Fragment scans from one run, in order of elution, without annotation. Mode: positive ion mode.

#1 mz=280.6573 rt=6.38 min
[64.986, 24]
[69.953, 28]
[95.089, 25]
[97.097, 23]
[104.106, 52]
[112.984, 23]
[122.105, 26]
[131.002, 28]
[136.930, 80]
[141.024, 24]
[146.049, 30]
[149.022, 100]
[150.023, 27]
[151.009, 24]
[154.942, 24]
[162.945, 23]
[163.009, 23]
[165.022, 23]
[165.917, 25]
[166.058, 26]
[167.012, 24]
[172.949, 48]
[174.946, 35]
[184.067, 65]
[186.983, 24]
[192.961, 63]
[199.978, 23]
[240.214, 25]
[242.082, 26]
[254.989, 45]
[258.039, 23]
[260.890, 33]

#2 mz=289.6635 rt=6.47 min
[99.041, 38]
[105.075, 53]
[111.118, 52]
[112.990, 45]
[118.920, 78]
[125.000, 37]
[136.928, 59]
[137.005, 60]
[150.057, 56]
[155.071, 50]
[158.045, 45]
[158.115, 41]
[162.941, 39]
[184.074, 79]
[186.127, 57]
[189.017, 41]
[191.957, 38]
[192.953, 38]
[210.971, 100]
[214.936, 47]
[216.935, 40]
[223.996, 48]
[233.152, 55]
[244.017, 47]
[251.121, 39]
[252.950, 37]
[256.135, 38]
[256.269, 48]
[256.964, 41]
[261.074, 42]
[285.992, 37]
[287.306, 50]
[288.155, 43]

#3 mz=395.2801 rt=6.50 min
[184.069, 100]
[191.173, 68]
[198.009, 61]
[204.183, 70]
[209.967, 49]
[237.159, 71]
[250.258, 68]
[251.957, 56]
[256.260, 52]
[265.048, 73]
[267.154, 71]
[281.159, 69]
[292.224, 52]
[292.901, 61]
[293.181, 62]
[296.257, 49]
[299.159, 97]
[312.332, 51]
[313.195, 60]
[317.678, 51]
[326.297, 58]
[330.225, 51]
[331.194, 53]
[333.112, 66]
[334.904, 55]
[343.232, 52]
[354.166, 53]
[357.223, 52]
[366.230, 62]
[366.291, 52]
[367.193, 92]
[378.318, 58]
[384.245, 53]
[386.283, 75]
[388.259, 62]
[395.275, 81]

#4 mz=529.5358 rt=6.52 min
[81.909, 9]
[102.091, 9]
[104.110, 8]
[166.163, 8]
[178.030, 7]
[194.999, 10]
[196.168, 10]
[198.976, 8]
[200.203, 8]
[228.230, 14]
[235.163, 7]
[253.101, 13]
[256.262, 100]
[257.266, 31]
[269.277, 7]
[284.301, 18]
[289.162, 8]
[308.098, 7]
[312.158, 9]
[313.333, 9]
[328.283, 8]
[337.208, 7]
[339.289, 10]
[341.298, 9]
[353.307, 11]
[395.167, 8]
[406.865, 8]
[422.813, 9]
[431.135, 7]
[437.200, 7]
[452.015, 10]
[473.258, 8]
[493.376, 8]
[500.403, 8]
[526.404, 8]
[527.354, 8]

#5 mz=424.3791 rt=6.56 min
[133.062, 20]
[137.058, 24]
[155.088, 21]
[156.937, 21]
[158.022, 21]
[160.079, 21]
[164.039, 35]
[169.969, 27]
[184.069, 28]
[206.188, 24]
[212.010, 25]
[222.902, 21]
[238.949, 22]
[240.877, 25]
[243.089, 21]
[244.733, 29]
[259.950, 25]
[283.294, 21]
[294.238, 23]
[294.903, 23]
[304.361, 34]
[314.002, 23]
[317.186, 26]
[335.119, 23]
[338.334, 21]
[339.237, 22]
[348.331, 22]
[350.266, 22]
[350.351, 24]
[366.318, 23]
[405.098, 22]
[409.123, 23]
[410.198, 21]
[413.225, 22]
[422.352, 25]
[424.377, 100]

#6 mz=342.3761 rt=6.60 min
[83.112, 36]
[97.975, 36]
[101.050, 30]
[137.007, 31]
[145.972, 42]
[154.082, 35]
[156.173, 56]
[156.192, 42]
[162.945, 34]
[170.189, 25]
[172.167, 44]
[174.184, 38]
[187.018, 26]
[207.055, 36]
[209.958, 27]
[210.241, 53]
[212.231, 30]
[225.212, 23]
[226.255, 27]
[230.245, 100]
[231.258, 35]
[235.090, 44]
[237.095, 28]
[238.939, 33]
[244.114, 25]
[246.019, 30]
[259.863, 29]
[268.299, 30]
[274.103, 29]
[274.327, 38]
[286.309, 48]
[312.322, 56]
[324.399, 24]
[326.340, 24]
[328.154, 24]
[340.346, 38]

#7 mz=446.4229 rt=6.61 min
[108.080, 16]
[136.930, 19]
[158.017, 16]
[161.964, 11]
[165.083, 13]
[171.026, 11]
[173.071, 14]
[181.974, 14]
[184.072, 21]
[186.151, 15]
[228.982, 13]
[244.910, 12]
[259.091, 13]
[259.127, 14]
[262.064, 13]
[267.147, 13]
[284.339, 13]
[285.168, 17]
[290.174, 12]
[303.189, 11]
[318.746, 12]
[331.343, 12]
[338.334, 13]
[340.203, 13]
[340.247, 11]
[340.356, 45]
[342.363, 11]
[382.378, 21]
[383.158, 12]
[384.383, 100]
[385.388, 16]
[401.168, 13]
[419.185, 11]
[430.339, 11]
[444.326, 14]
[446.420, 64]

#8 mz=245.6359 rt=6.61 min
[101.134, 23]
[110.974, 24]
[118.929, 37]
[120.922, 10]
[127.148, 18]
[136.930, 79]
[137.149, 29]
[140.953, 26]
[144.037, 28]
[144.059, 48]
[145.164, 26]
[145.970, 20]
[151.014, 22]
[154.941, 100]
[156.981, 42]
[165.947, 19]
[172.953, 65]
[174.095, 15]
[175.956, 24]
[180.999, 34]
[183.011, 19]
[190.953, 34]
[192.084, 13]
[206.914, 24]
[214.985, 27]
[227.993, 32]
[230.928, 11]

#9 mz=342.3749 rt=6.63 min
[91.062, 7]
[131.084, 9]
[142.160, 8]
[156.098, 9]
[173.126, 5]
[174.185, 14]
[184.068, 6]
[186.216, 5]
[187.045, 9]
[212.242, 7]
[213.271, 8]
[217.867, 4]
[226.264, 8]
[230.249, 11]
[231.247, 15]
[232.175, 5]
[242.900, 7]
[264.184, 7]
[268.068, 6]
[268.260, 5]
[268.301, 7]
[271.924, 8]
[286.308, 12]
[287.320, 8]
[288.307, 8]
[289.172, 6]
[296.863, 5]
[298.350, 10]
[308.867, 6]
[320.004, 5]
[324.359, 6]
[327.343, 6]
[342.372, 100]

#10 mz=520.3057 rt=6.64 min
[105.111, 30]
[133.094, 31]
[136.931, 32]
[147.001, 45]
[177.113, 38]
[186.116, 31]
[201.164, 35]
[206.131, 33]
[207.994, 44]
[211.144, 36]
[225.128, 31]
[244.222, 31]
[259.014, 32]
[263.125, 31]
[282.026, 37]
[304.933, 33]
[330.962, 35]
[335.913, 32]
[378.890, 37]
[395.958, 32]
[399.115, 31]
[404.489, 33]
[413.237, 39]
[419.315, 34]
[424.795, 33]
[433.270, 100]
[435.304, 80]
[448.323, 33]
[455.387, 31]
[458.274, 53]
[459.282, 94]
[460.286, 42]
[462.276, 34]
[492.351, 35]
[502.496, 33]
[520.303, 63]

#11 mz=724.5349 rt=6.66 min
[49.915, 20]
[100.079, 19]
[102.935, 27]
[114.056, 20]
[127.146, 21]
[133.089, 31]
[135.004, 22]
[135.082, 23]
[148.085, 21]
[175.152, 24]
[176.151, 24]
[177.114, 22]
[184.075, 42]
[257.228, 22]
[291.230, 20]
[291.241, 21]
[292.224, 19]
[331.071, 21]
[335.248, 22]
[336.289, 25]
[360.263, 22]
[361.246, 20]
[375.272, 25]
[395.330, 19]
[396.319, 20]
[406.837, 19]
[407.206, 22]
[436.218, 20]
[530.795, 22]
[583.508, 100]
[584.513, 63]
[635.350, 19]
[664.320, 19]
[666.475, 30]
[703.124, 19]
[722.529, 21]

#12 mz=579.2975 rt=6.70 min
[98.990, 6]
[143.087, 6]
[147.116, 7]
[155.015, 7]
[171.122, 6]
[191.142, 6]
[247.150, 6]
[264.272, 7]
[267.134, 7]
[292.898, 7]
[298.346, 6]
[300.697, 7]
[301.140, 100]
[302.141, 23]
[305.149, 7]
[307.212, 6]
[333.236, 6]
[341.363, 7]
[352.338, 6]
[356.867, 6]
[417.282, 6]
[431.314, 6]
[438.860, 6]
[459.282, 6]
[460.274, 6]
[476.345, 6]
[497.277, 8]
[498.501, 6]
[501.281, 7]
[506.822, 7]
[531.758, 7]
[535.332, 6]
[537.156, 9]
[537.267, 9]
[541.121, 15]
[552.270, 6]

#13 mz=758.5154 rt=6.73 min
[120.970, 16]
[155.177, 15]
[164.007, 38]
[169.189, 18]
[184.011, 19]
[184.071, 100]
[185.076, 16]
[259.101, 17]
[267.209, 14]
[267.268, 21]
[288.929, 16]
[289.924, 17]
[293.290, 18]
[324.296, 18]
[331.220, 15]
[332.147, 14]
[350.027, 16]
[352.282, 15]
[372.150, 15]
[382.298, 20]
[384.717, 16]
[393.276, 15]
[400.257, 14]
[401.189, 14]
[496.372, 14]
[558.251, 15]
[562.432, 16]
[577.550, 31]
[610.217, 19]
[617.473, 28]
[636.379, 17]
[642.797, 15]
[715.470, 50]
[738.969, 16]
[754.383, 14]
[756.524, 14]

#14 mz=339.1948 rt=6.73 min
[107.082, 13]
[109.003, 15]
[112.994, 14]
[134.106, 14]
[136.930, 12]
[137.063, 16]
[140.006, 11]
[150.955, 13]
[151.077, 13]
[156.173, 26]
[158.160, 14]
[161.987, 11]
[170.187, 11]
[172.168, 12]
[174.183, 49]
[183.020, 16]
[202.216, 13]
[207.883, 18]
[212.236, 35]
[216.894, 12]
[217.125, 12]
[228.983, 12]
[230.247, 100]
[250.916, 13]
[255.108, 14]
[268.301, 15]
[286.309, 34]
[296.298, 11]
[296.333, 13]
[298.351, 12]
[300.014, 13]
[324.360, 12]
[328.929, 13]
[334.890, 12]
[335.902, 12]

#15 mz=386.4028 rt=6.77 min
[108.012, 23]
[114.092, 20]
[114.978, 20]
[124.032, 19]
[130.119, 18]
[132.102, 20]
[148.107, 19]
[149.138, 18]
[150.984, 28]
[156.174, 75]
[170.190, 35]
[179.978, 20]
[184.073, 17]
[190.058, 19]
[212.237, 17]
[213.239, 28]
[226.162, 17]
[236.165, 20]
[236.902, 18]
[237.114, 21]
[253.187, 19]
[255.166, 21]
[256.269, 17]
[298.277, 23]
[303.181, 30]
[322.350, 18]
[324.328, 66]
[324.360, 100]
[325.326, 26]
[325.365, 64]
[341.174, 57]
[342.183, 19]
[345.229, 18]
[365.165, 19]
[384.375, 27]
[386.397, 92]

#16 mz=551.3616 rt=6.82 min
[104.108, 7]
[115.959, 8]
[117.049, 9]
[145.104, 11]
[165.037, 11]
[184.075, 12]
[192.835, 10]
[207.995, 7]
[212.149, 8]
[244.232, 9]
[248.904, 9]
[249.136, 9]
[253.041, 9]
[256.265, 25]
[308.245, 8]
[314.214, 9]
[325.249, 9]
[335.702, 11]
[342.307, 7]
[349.288, 8]
[351.193, 8]
[395.267, 8]
[424.247, 8]
[439.248, 7]
[445.263, 10]
[473.121, 9]
[477.228, 8]
[479.255, 10]
[498.488, 9]
[508.252, 8]
[519.315, 10]
[525.115, 8]
[533.252, 9]
[549.400, 8]
[549.474, 9]
[551.356, 100]

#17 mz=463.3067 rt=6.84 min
[58.921, 9]
[97.097, 6]
[104.106, 8]
[125.006, 7]
[133.067, 8]
[144.047, 7]
[154.945, 8]
[162.943, 6]
[165.085, 8]
[180.139, 8]
[184.076, 7]
[184.214, 7]
[185.097, 7]
[253.155, 9]
[267.154, 7]
[294.315, 39]
[295.317, 12]
[303.171, 6]
[305.242, 6]
[317.009, 6]
[343.192, 6]
[347.283, 6]
[350.143, 7]
[356.356, 6]
[379.158, 6]
[391.236, 7]
[398.127, 6]
[405.230, 8]
[407.311, 6]
[418.185, 8]
[419.255, 7]
[423.808, 8]
[430.212, 9]
[440.270, 9]
[461.230, 6]
[463.302, 100]

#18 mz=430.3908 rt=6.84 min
[59.996, 9]
[90.942, 10]
[98.097, 10]
[106.070, 11]
[112.992, 11]
[114.087, 9]
[116.106, 9]
[149.096, 9]
[150.057, 11]
[163.146, 9]
[169.868, 9]
[174.148, 50]
[198.970, 9]
[227.927, 9]
[240.026, 19]
[246.806, 10]
[249.099, 11]
[256.264, 29]
[267.160, 11]
[269.718, 10]
[284.307, 11]
[297.274, 15]
[298.284, 9]
[299.708, 12]
[301.201, 11]
[310.898, 9]
[311.294, 100]
[312.242, 10]
[312.292, 24]
[316.198, 9]
[341.187, 9]
[365.253, 9]
[366.379, 10]
[411.400, 10]
[427.411, 10]
[428.388, 9]

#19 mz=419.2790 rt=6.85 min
[106.051, 12]
[121.097, 13]
[123.123, 12]
[127.034, 14]
[142.061, 23]
[151.041, 15]
[156.061, 11]
[159.089, 13]
[164.029, 17]
[180.956, 15]
[184.079, 13]
[195.112, 12]
[211.124, 12]
[216.994, 15]
[225.117, 18]
[237.071, 13]
[244.061, 12]
[284.291, 42]
[285.293, 14]
[292.129, 13]
[298.188, 13]
[302.881, 14]
[303.182, 12]
[306.174, 12]
[307.202, 15]
[311.182, 12]
[311.863, 12]
[339.217, 13]
[342.893, 12]
[347.053, 11]
[367.091, 14]
[369.874, 15]
[387.100, 12]
[390.245, 12]
[417.209, 13]
[419.275, 100]

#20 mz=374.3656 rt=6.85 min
[136.117, 31]
[154.069, 38]
[157.101, 37]
[164.105, 36]
[166.055, 35]
[166.099, 37]
[168.081, 33]
[180.962, 48]
[184.075, 76]
[187.149, 34]
[204.146, 30]
[205.050, 34]
[205.130, 30]
[215.017, 27]
[221.050, 32]
[229.986, 27]
[234.904, 29]
[245.087, 38]
[261.157, 30]
[278.935, 40]
[290.154, 27]
[302.898, 27]
[304.173, 44]
[311.290, 39]
[313.315, 29]
[315.071, 28]
[315.195, 49]
[315.343, 36]
[316.198, 31]
[323.122, 34]
[326.341, 100]
[327.342, 56]
[333.156, 43]
[346.090, 29]
[365.869, 28]
[371.835, 28]

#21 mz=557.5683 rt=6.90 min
[113.073, 10]
[121.099, 7]
[145.922, 8]
[147.012, 8]
[212.244, 7]
[228.237, 8]
[229.232, 7]
[256.262, 100]
[257.265, 13]
[258.906, 8]
[272.079, 9]
[278.982, 7]
[279.733, 7]
[284.293, 50]
[285.294, 23]
[302.218, 9]
[309.892, 8]
[312.336, 9]
[329.142, 8]
[338.272, 7]
[343.193, 8]
[346.161, 7]
[382.251, 8]
[395.263, 10]
[395.789, 7]
[430.818, 8]
[450.271, 7]
[452.819, 8]
[454.819, 13]
[464.362, 7]
[503.313, 10]
[518.286, 8]
[519.238, 8]
[530.250, 8]
[547.355, 7]
[555.453, 8]

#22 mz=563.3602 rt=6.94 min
[90.034, 18]
[172.906, 21]
[181.047, 21]
[242.918, 18]
[252.153, 22]
[256.256, 20]
[270.278, 21]
[285.168, 19]
[285.302, 24]
[293.171, 100]
[293.201, 23]
[293.211, 24]
[293.835, 20]
[293.890, 29]
[294.177, 42]
[321.179, 30]
[324.858, 21]
[326.207, 20]
[337.299, 20]
[348.978, 20]
[366.333, 19]
[379.165, 27]
[413.718, 21]
[414.811, 21]
[420.281, 21]
[428.966, 23]
[435.255, 23]
[442.810, 20]
[510.716, 26]
[515.622, 19]
[537.247, 30]
[547.233, 47]
[547.280, 19]
[548.236, 21]
[560.317, 19]
[561.390, 82]

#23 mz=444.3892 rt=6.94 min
[99.120, 26]
[108.091, 21]
[155.103, 21]
[162.943, 20]
[164.043, 32]
[165.085, 22]
[176.122, 23]
[184.076, 50]
[194.995, 19]
[198.975, 23]
[232.081, 21]
[236.153, 18]
[241.189, 20]
[245.149, 27]
[255.143, 18]
[259.137, 20]
[262.167, 23]
[268.162, 26]
[270.162, 19]
[276.833, 22]
[284.291, 100]
[285.301, 29]
[305.159, 19]
[312.302, 19]
[332.208, 19]
[340.386, 19]
[341.186, 23]
[362.869, 21]
[367.155, 21]
[383.150, 19]
[384.390, 19]
[387.315, 21]
[429.267, 21]
[434.201, 19]
[435.205, 20]
[444.385, 33]

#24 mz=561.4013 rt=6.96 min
[123.046, 19]
[130.060, 23]
[146.102, 19]
[147.049, 34]
[165.055, 22]
[172.948, 24]
[197.008, 22]
[197.028, 22]
[228.228, 22]
[235.167, 27]
[245.221, 22]
[248.202, 23]
[280.862, 29]
[284.296, 48]
[286.315, 33]
[297.179, 27]
[299.157, 24]
[302.030, 31]
[302.860, 22]
[338.375, 20]
[339.169, 22]
[370.261, 29]
[394.318, 33]
[395.298, 27]
[409.771, 29]
[410.230, 21]
[433.290, 24]
[437.307, 21]
[498.794, 22]
[501.330, 27]
[509.270, 33]
[519.224, 31]
[523.298, 28]
[531.235, 22]
[537.308, 22]
[561.399, 100]

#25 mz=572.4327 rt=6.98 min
[119.089, 29]
[140.064, 33]
[149.135, 39]
[157.111, 30]
[169.117, 31]
[177.103, 28]
[207.994, 33]
[221.132, 36]
[222.881, 34]
[231.182, 34]
[247.963, 33]
[254.153, 36]
[255.842, 30]
[256.263, 100]
[257.264, 79]
[267.173, 32]
[269.137, 29]
[302.887, 29]
[368.151, 29]
[374.856, 28]
[379.270, 40]
[388.283, 34]
[405.302, 28]
[416.234, 28]
[435.168, 28]
[435.317, 33]
[441.790, 33]
[453.192, 31]
[509.135, 38]
[529.224, 32]
[537.142, 29]
[538.235, 28]
[541.373, 31]
[569.249, 28]
[570.445, 32]
[572.427, 67]

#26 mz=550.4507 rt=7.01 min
[177.094, 14]
[184.073, 38]
[197.980, 14]
[202.079, 14]
[204.873, 19]
[215.180, 14]
[219.172, 15]
[220.922, 16]
[221.109, 14]
[230.924, 14]
[249.117, 20]
[256.261, 100]
[256.294, 17]
[257.264, 35]
[265.141, 14]
[270.281, 14]
[288.922, 13]
[294.254, 14]
[323.203, 14]
[360.274, 14]
[377.308, 20]
[379.293, 17]
[421.239, 18]
[423.299, 14]
[434.818, 18]
[448.280, 14]
[468.389, 14]
[493.055, 19]
[507.269, 14]
[509.090, 41]
[511.090, 28]
[511.286, 21]
[512.098, 15]
[524.307, 15]
[533.446, 14]
[550.444, 71]

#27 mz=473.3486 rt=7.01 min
[120.092, 39]
[133.101, 23]
[136.075, 26]
[151.074, 28]
[157.108, 40]
[177.108, 25]
[181.084, 24]
[184.073, 23]
[242.305, 24]
[252.279, 32]
[252.942, 28]
[257.263, 24]
[267.163, 23]
[275.098, 34]
[283.266, 26]
[289.256, 29]
[296.212, 24]
[297.929, 26]
[298.929, 24]
[299.008, 28]
[307.041, 42]
[329.188, 36]
[330.904, 27]
[334.128, 34]
[351.229, 23]
[356.242, 27]
[379.983, 25]
[392.735, 36]
[393.318, 26]
[420.261, 24]
[422.310, 26]
[430.330, 34]
[430.821, 24]
[439.146, 28]
[454.326, 25]
[473.344, 100]

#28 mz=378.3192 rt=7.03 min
[105.074, 23]
[106.977, 21]
[121.101, 21]
[123.115, 21]
[124.999, 33]
[133.103, 26]
[135.123, 18]
[137.090, 22]
[147.114, 21]
[149.130, 21]
[150.088, 21]
[157.097, 23]
[162.123, 19]
[166.062, 30]
[170.911, 21]
[172.110, 100]
[173.116, 22]
[174.079, 26]
[174.129, 26]
[182.124, 20]
[184.071, 80]
[185.078, 19]
[185.129, 18]
[200.146, 20]
[215.171, 18]
[222.963, 22]
[224.150, 21]
[240.167, 19]
[250.161, 20]
[259.244, 19]
[284.234, 23]
[303.181, 20]
[313.159, 20]
[316.229, 21]
[316.848, 18]
[350.291, 21]

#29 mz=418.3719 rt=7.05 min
[78.004, 7]
[100.097, 7]
[105.105, 6]
[125.055, 6]
[145.105, 7]
[162.943, 7]
[163.972, 7]
[174.069, 9]
[184.074, 10]
[197.133, 7]
[198.969, 6]
[203.078, 6]
[205.195, 6]
[207.097, 7]
[222.023, 9]
[245.133, 8]
[249.129, 7]
[252.152, 6]
[254.140, 9]
[255.152, 7]
[257.014, 7]
[284.294, 100]
[285.178, 8]
[285.294, 16]
[302.880, 8]
[311.304, 8]
[319.278, 6]
[327.210, 7]
[341.187, 11]
[345.202, 6]
[365.754, 9]
[376.320, 9]
[379.258, 6]
[386.274, 13]
[390.260, 7]
[393.362, 7]

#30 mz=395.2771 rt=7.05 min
[107.084, 32]
[109.103, 39]
[133.085, 39]
[136.019, 32]
[156.075, 38]
[170.036, 37]
[172.112, 33]
[179.040, 44]
[187.143, 35]
[192.177, 30]
[203.180, 36]
[229.155, 34]
[239.188, 33]
[245.143, 37]
[249.136, 34]
[250.192, 38]
[252.178, 34]
[254.155, 41]
[267.160, 32]
[281.108, 36]
[281.295, 37]
[306.156, 40]
[313.874, 39]
[323.944, 30]
[337.111, 31]
[341.175, 30]
[346.900, 38]
[347.271, 35]
[367.194, 87]
[373.735, 45]
[375.753, 45]
[377.254, 31]
[377.905, 33]
[386.274, 34]
[393.325, 63]
[395.273, 100]

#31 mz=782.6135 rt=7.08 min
[67.948, 7]
[100.099, 4]
[124.997, 5]
[165.970, 4]
[168.075, 4]
[183.167, 4]
[184.071, 100]
[185.075, 13]
[185.099, 6]
[208.000, 9]
[287.231, 5]
[302.209, 4]
[309.195, 4]
[363.316, 5]
[379.204, 5]
[393.296, 5]
[401.666, 4]
[411.282, 5]
[455.298, 5]
[494.738, 4]
[495.264, 4]
[496.416, 4]
[496.832, 4]
[577.562, 6]
[580.723, 4]
[595.575, 4]
[640.162, 4]
[687.427, 5]
[695.246, 4]
[717.276, 4]
[723.495, 4]
[723.533, 4]
[734.391, 4]
[779.554, 9]
[780.498, 6]
[782.604, 13]

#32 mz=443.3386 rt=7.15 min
[111.070, 33]
[133.094, 23]
[142.939, 21]
[154.942, 22]
[159.036, 20]
[159.082, 21]
[159.115, 27]
[164.146, 21]
[166.058, 23]
[179.155, 22]
[191.178, 22]
[193.008, 24]
[203.008, 22]
[212.236, 28]
[218.029, 24]
[225.977, 23]
[226.150, 26]
[227.147, 24]
[246.053, 23]
[253.164, 29]
[264.268, 21]
[268.257, 23]
[270.173, 21]
[312.200, 28]
[312.327, 27]
[323.090, 21]
[343.205, 30]
[376.379, 29]
[377.267, 22]
[384.381, 35]
[388.224, 27]
[394.832, 22]
[398.833, 27]
[426.285, 21]
[432.301, 28]
[443.333, 100]

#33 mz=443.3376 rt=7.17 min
[84.051, 30]
[95.091, 30]
[109.065, 25]
[121.101, 30]
[128.141, 27]
[133.103, 43]
[150.106, 30]
[161.095, 28]
[163.070, 39]
[180.122, 34]
[205.122, 28]
[240.029, 34]
[244.117, 34]
[247.256, 29]
[251.916, 29]
[261.135, 27]
[263.057, 29]
[267.154, 34]
[271.004, 34]
[278.198, 40]
[283.163, 26]
[295.101, 37]
[299.715, 29]
[312.200, 32]
[319.105, 30]
[323.286, 26]
[331.151, 29]
[341.176, 27]
[343.199, 36]
[360.214, 27]
[381.311, 29]
[382.232, 27]
[387.116, 32]
[389.248, 35]
[405.206, 29]
[443.332, 100]

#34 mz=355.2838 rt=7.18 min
[97.062, 55]
[99.059, 45]
[105.849, 39]
[132.984, 61]
[135.084, 33]
[146.998, 40]
[151.004, 45]
[152.012, 42]
[183.030, 32]
[184.079, 43]
[185.200, 43]
[194.909, 100]
[214.251, 39]
[223.909, 55]
[227.096, 43]
[232.824, 27]
[233.045, 17]
[233.106, 53]
[233.140, 36]
[236.156, 31]
[240.168, 35]
[240.920, 31]
[243.086, 42]
[251.058, 36]
[255.153, 42]
[266.280, 49]
[270.271, 35]
[306.188, 44]
[307.331, 49]
[308.367, 42]
[310.281, 47]
[313.199, 40]
[314.340, 54]
[333.246, 32]
[338.334, 46]
[342.941, 43]

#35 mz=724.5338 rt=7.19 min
[53.016, 10]
[125.100, 8]
[127.152, 9]
[141.162, 13]
[154.826, 9]
[161.133, 8]
[184.072, 100]
[185.080, 9]
[186.079, 14]
[187.113, 9]
[196.071, 9]
[199.155, 8]
[201.171, 9]
[257.187, 9]
[267.208, 17]
[281.285, 8]
[286.207, 10]
[305.211, 9]
[321.294, 8]
[377.271, 10]
[390.115, 8]
[395.330, 8]
[397.273, 16]
[418.185, 10]
[448.121, 11]
[555.791, 8]
[577.761, 8]
[580.489, 10]
[580.809, 9]
[583.507, 92]
[584.512, 39]
[595.163, 9]
[664.466, 11]
[668.459, 11]
[705.363, 9]
[722.566, 8]

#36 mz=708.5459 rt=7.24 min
[82.076, 19]
[109.098, 19]
[113.060, 14]
[120.094, 17]
[121.099, 18]
[147.082, 16]
[162.072, 18]
[171.116, 16]
[184.073, 94]
[185.070, 16]
[248.051, 16]
[256.205, 18]
[263.140, 14]
[272.255, 15]
[279.257, 18]
[292.904, 14]
[297.309, 14]
[302.153, 18]
[317.196, 15]
[333.240, 18]
[341.197, 20]
[348.187, 14]
[385.235, 21]
[397.297, 17]
[431.317, 15]
[545.870, 17]
[585.506, 17]
[597.751, 15]
[624.204, 19]
[651.707, 16]
[652.342, 20]
[669.316, 15]
[670.063, 14]
[691.539, 15]
[706.557, 14]
[708.541, 100]

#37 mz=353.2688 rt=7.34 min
[93.075, 39]
[98.097, 48]
[109.099, 49]
[113.058, 33]
[117.071, 16]
[135.121, 59]
[136.934, 33]
[138.960, 40]
[184.070, 100]
[241.113, 79]
[250.998, 52]
[259.130, 36]
[260.130, 36]
[263.234, 38]
[267.163, 31]
[278.132, 27]
[285.108, 30]
[287.147, 10]
[297.216, 11]
[303.171, 39]
[317.122, 26]
[337.329, 33]

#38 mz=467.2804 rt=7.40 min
[116.053, 19]
[134.089, 16]
[155.088, 18]
[155.145, 18]
[157.054, 22]
[177.121, 18]
[179.107, 15]
[183.119, 16]
[189.075, 17]
[189.195, 14]
[195.070, 29]
[199.057, 16]
[243.018, 15]
[243.117, 14]
[246.076, 19]
[251.175, 17]
[263.186, 18]
[297.169, 15]
[301.698, 19]
[304.059, 15]
[310.232, 20]
[316.205, 14]
[336.347, 23]
[340.669, 15]
[341.207, 70]
[342.168, 21]
[342.207, 17]
[343.226, 43]
[355.208, 14]
[361.238, 16]
[367.278, 16]
[372.710, 18]
[391.016, 14]
[415.938, 16]
[465.383, 17]
[467.275, 100]

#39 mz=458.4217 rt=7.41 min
[128.985, 24]
[132.100, 23]
[138.127, 24]
[140.142, 28]
[141.034, 28]
[149.060, 25]
[149.133, 23]
[156.139, 27]
[174.148, 100]
[174.188, 22]
[175.145, 51]
[184.073, 25]
[212.146, 29]
[246.172, 23]
[258.285, 28]
[277.174, 23]
[283.070, 25]
[284.293, 36]
[285.294, 56]
[287.170, 34]
[287.794, 24]
[296.201, 26]
[308.252, 23]
[313.202, 24]
[325.308, 91]
[326.312, 23]
[333.174, 27]
[341.187, 32]
[347.205, 24]
[352.854, 23]
[369.003, 23]
[377.352, 24]
[401.300, 28]
[403.287, 23]
[426.371, 32]
[441.330, 25]

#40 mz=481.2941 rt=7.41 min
[104.108, 32]
[121.066, 30]
[125.135, 31]
[144.076, 35]
[147.114, 28]
[149.094, 69]
[157.096, 40]
[158.961, 31]
[161.135, 31]
[168.084, 29]
[173.134, 31]
[174.149, 28]
[184.086, 34]
[199.105, 28]
[238.890, 35]
[256.262, 37]
[258.202, 38]
[259.085, 31]
[298.875, 36]
[309.052, 31]
[313.207, 36]
[323.322, 33]
[324.238, 28]
[354.788, 32]
[355.207, 33]
[355.232, 80]
[356.233, 30]
[366.227, 29]
[368.125, 28]
[374.136, 28]
[374.845, 31]
[387.100, 36]
[410.182, 31]
[460.876, 33]
[479.406, 29]
[481.299, 100]

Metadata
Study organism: Bryozoan and Tunicates
MS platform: maXis
Study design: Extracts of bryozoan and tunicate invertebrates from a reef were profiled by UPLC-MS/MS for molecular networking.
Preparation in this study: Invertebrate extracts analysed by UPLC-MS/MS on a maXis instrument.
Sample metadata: material: invertebrate extract (bryozoan or tunicate); method: UPLC-MS/MS, maXis
Project: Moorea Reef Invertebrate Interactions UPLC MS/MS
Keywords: SILAC, Yeast
